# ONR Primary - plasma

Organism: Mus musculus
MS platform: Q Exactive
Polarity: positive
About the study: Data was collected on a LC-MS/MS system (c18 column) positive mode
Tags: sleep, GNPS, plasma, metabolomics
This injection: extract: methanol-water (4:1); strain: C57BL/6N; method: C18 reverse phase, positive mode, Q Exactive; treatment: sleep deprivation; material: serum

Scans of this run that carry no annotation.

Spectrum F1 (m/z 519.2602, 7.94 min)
<pre>
57.0702	4
69.0700	5
71.0857	3
79.0545	4
81.0701	6
95.0856	7
101.0597	4
104.1069	7
107.0855	5
111.0440	4
133.0863	4
184.0735	6
211.0941	7
315.8969	4
445.9090	4
501.3918	4
519.2607	100
</pre>

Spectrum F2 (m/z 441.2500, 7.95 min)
<pre>
57.0704	4
84.9597	36
95.0858	4
185.0372	4
245.1422	3
309.9272	3
321.2091	86
322.2133	6
339.2206	100
340.2235	14
353.2346	3
362.2356	37
372.8785	3
380.2473	4
381.2317	22
395.2482	17
399.2411	38
400.2467	18
</pre>

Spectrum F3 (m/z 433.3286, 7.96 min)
<pre>
57.0703	14
67.0546	13
69.0705	7
71.0860	10
81.0701	9
83.0859	7
85.0650	7
95.0854	13
105.0697	11
109.1008	11
123.1169	8
137.1337	7
141.9179	7
253.9288	7
346.2413	9
364.2516	14
393.1552	15
433.3306	100
</pre>

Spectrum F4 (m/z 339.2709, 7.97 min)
<pre>
55.0547	14
57.0704	17
67.0546	15
69.0702	27
71.0859	9
75.0263	19
81.0700	30
83.0856	27
93.0365	25
93.0700	11
95.0857	31
97.1012	19
107.0856	11
109.1011	22
121.1010	15
123.1169	11
135.1166	14
339.2693	100
</pre>

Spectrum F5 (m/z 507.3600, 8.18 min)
<pre>
72.0277	5
85.9247	6
86.1131	5
93.1089	5
94.9154	5
97.1009	5
176.9772	5
225.1099	11
507.3607	100
</pre>

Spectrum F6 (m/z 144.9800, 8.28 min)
<pre>
62.9294	24
103.9555	19
121.9661	100
131.9616	2
144.9821	17
</pre>

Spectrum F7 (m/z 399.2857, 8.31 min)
<pre>
55.0548	7
56.0500	12
57.0704	16
69.0702	10
71.0860	7
81.0701	10
83.0856	9
86.0600	10
95.0854	9
97.1014	8
98.0600	12
105.0701	11
114.0913	12
116.0707	10
121.1014	9
381.3146	13
399.2815	100
</pre>

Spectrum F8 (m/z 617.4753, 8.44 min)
<pre>
66.9374	1
157.8633	2
195.1004	1
265.8354	1
304.7450	2
311.9933	2
314.0504	2
471.7458	2
494.7428	2
499.3727	3
599.4644	11
600.4637	2
617.4748	100
</pre>

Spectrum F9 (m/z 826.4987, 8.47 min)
<pre>
62.9822	4
88.9974	31
162.9068	11
329.2423	100
330.2466	7
429.1653	3
430.1741	3
432.1915	20
433.1942	3
446.1682	9
450.2023	3
476.2170	4
826.5011	14
</pre>

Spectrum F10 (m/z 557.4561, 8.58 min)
<pre>
57.0704	22
67.0546	57
69.0702	37
81.0701	64
83.0856	26
95.0855	100
97.1013	21
105.0696	21
107.0856	30
109.1015	55
111.0440	20
119.0854	34
121.1011	38
123.1166	22
133.1014	21
135.1168	26
147.1170	28
557.4620	73
</pre>

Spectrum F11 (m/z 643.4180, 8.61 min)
<pre>
59.0496	20
89.0600	3
171.0048	2
211.0947	4
249.0841	5
249.1095	100
321.2041	4
334.1850	2
365.1915	28
483.3395	3
527.3347	9
643.4174	84
</pre>

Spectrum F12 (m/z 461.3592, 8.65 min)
<pre>
52.0411	4
57.0703	4
58.9830	4
67.0546	7
69.0701	8
95.0853	10
102.0916	6
109.1009	6
383.8585	5
418.7649	6
461.3591	100
</pre>

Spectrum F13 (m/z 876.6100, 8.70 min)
<pre>
81.0701	4
82.0652	3
85.0285	3
95.0855	4
109.1009	2
121.1008	3
250.2526	19
262.2525	100
263.2564	9
272.2588	3
280.2620	6
504.4761	3
516.4768	14
517.4791	3
534.4870	10
</pre>

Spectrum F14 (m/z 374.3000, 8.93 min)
<pre>
151.1650	3
374.3044	100
</pre>

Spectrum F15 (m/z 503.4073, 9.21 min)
<pre>
57.0704	5
59.0496	10
67.0547	6
69.0706	6
81.0702	12
93.0706	6
95.0855	10
121.1014	9
503.4093	100
</pre>

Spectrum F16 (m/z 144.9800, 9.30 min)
<pre>
62.9295	23
103.9555	21
121.9661	100
131.9617	2
144.9821	15
</pre>

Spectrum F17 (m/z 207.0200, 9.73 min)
<pre>
115.9640	100
116.9724	4
129.9797	3
133.9745	20
156.9906	21
165.9908	7
184.0013	10
207.0174	5
</pre>

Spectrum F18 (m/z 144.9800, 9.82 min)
<pre>
62.9294	22
103.9555	14
121.9661	100
135.9818	2
144.9821	22
</pre>

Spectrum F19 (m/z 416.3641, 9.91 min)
<pre>
150.0674	23
151.0753	100
152.0812	10
164.0827	4
177.0905	8
191.1066	27
205.1225	3
416.3652	59
</pre>

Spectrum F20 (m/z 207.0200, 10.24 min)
<pre>
115.9641	100
116.9723	4
129.9797	3
133.9746	22
138.9799	2
156.9907	19
165.9909	7
184.0016	9
207.0174	5
</pre>

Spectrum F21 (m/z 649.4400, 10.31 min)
<pre>
158.9951	29
167.0363	29
170.9947	30
173.0102	35
174.9899	58
177.0060	47
181.0520	47
185.0109	51
187.0265	39
189.0055	100
195.0676	65
199.0266	40
203.0211	51
209.0841	36
223.0995	24
243.0890	23
567.3925	32
608.4188	23
</pre>

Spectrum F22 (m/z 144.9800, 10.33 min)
<pre>
62.9295	24
103.9556	12
121.9662	100
135.9818	3
144.9822	28
</pre>

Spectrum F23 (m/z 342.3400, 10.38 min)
<pre>
57.0705	7
110.8888	4
117.9597	30
135.9702	5
158.9860	6
283.2629	100
284.2650	6
342.3378	20
</pre>

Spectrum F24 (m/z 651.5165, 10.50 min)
<pre>
58.0183	4
59.0496	19
115.9645	5
216.8547	5
610.1036	5
651.5184	100
</pre>

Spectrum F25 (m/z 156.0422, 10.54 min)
<pre>
72.9376	2
73.9539	2
74.0966	17
74.9377	17
91.0006	10
91.9640	2
92.9479	3
100.0057	3
112.0522	3
113.9639	3
114.0167	9
114.9805	2
115.9640	55
116.9722	2
130.0630	10
132.9904	3
133.9749	13
156.0421	100
</pre>

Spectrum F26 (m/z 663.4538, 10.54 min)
<pre>
57.0703	31
59.0497	12
115.9639	8
123.1168	6
175.2015	6
327.0776	34
383.1380	45
439.2018	70
440.2058	7
495.2666	100
496.2718	7
537.7341	6
551.3284	55
574.7124	7
593.9124	7
607.3900	15
608.3994	8
640.6296	7
</pre>

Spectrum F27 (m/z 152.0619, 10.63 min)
<pre>
78.9989	5
88.0043	91
89.0020	23
95.0121	6
97.0096	30
98.0072	8
100.0144	10
111.0203	100
112.0179	24
115.9641	18
116.9722	4
117.9595	5
120.0256	3
133.9747	10
138.9798	8
139.9877	3
140.9758	3
152.0620	7
</pre>

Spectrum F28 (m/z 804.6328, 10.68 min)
<pre>
59.0496	27
64.9251	3
215.0993	5
218.0051	4
694.1186	7
758.8207	5
804.6335	100
</pre>

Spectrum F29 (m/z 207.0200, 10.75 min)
<pre>
115.9640	100
116.9726	4
129.9795	2
133.9746	20
138.9801	2
156.9906	20
165.9908	6
184.0014	8
207.0173	5
</pre>

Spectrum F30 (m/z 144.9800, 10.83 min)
<pre>
62.9295	22
103.9556	14
121.9662	100
135.9818	2
144.9822	21
</pre>

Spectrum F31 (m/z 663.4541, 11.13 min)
<pre>
57.0341	9
57.0703	27
59.0497	56
115.9638	10
117.0909	8
239.8648	6
283.2614	23
327.0786	30
383.1417	46
439.2037	63
447.2302	7
495.2654	100
497.3663	6
551.3278	54
607.3901	24
</pre>

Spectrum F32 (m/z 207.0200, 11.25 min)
<pre>
115.9641	100
116.9727	4
129.9798	3
133.9746	21
156.9908	21
165.9909	6
184.0016	8
207.0177	6
</pre>

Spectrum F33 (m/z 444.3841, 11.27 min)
<pre>
73.0286	25
99.9723	6
115.9643	14
123.0797	6
129.8470	6
165.1682	6
167.8235	7
324.2648	8
441.4876	7
444.3828	100
</pre>

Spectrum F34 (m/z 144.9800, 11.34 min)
<pre>
62.9295	22
103.9555	15
121.9661	100
144.9821	21
</pre>

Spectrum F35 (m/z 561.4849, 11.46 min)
<pre>
93.0478	5
159.8843	6
180.2070	5
220.9066	6
233.9655	6
464.0810	6
561.4831	100
</pre>

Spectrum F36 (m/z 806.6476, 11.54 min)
<pre>
59.0495	17
70.9549	3
89.9072	3
626.5722	5
806.6467	100
</pre>

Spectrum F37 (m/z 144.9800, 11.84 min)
<pre>
62.9294	22
103.9555	24
121.9661	100
131.9616	3
144.9820	13
</pre>
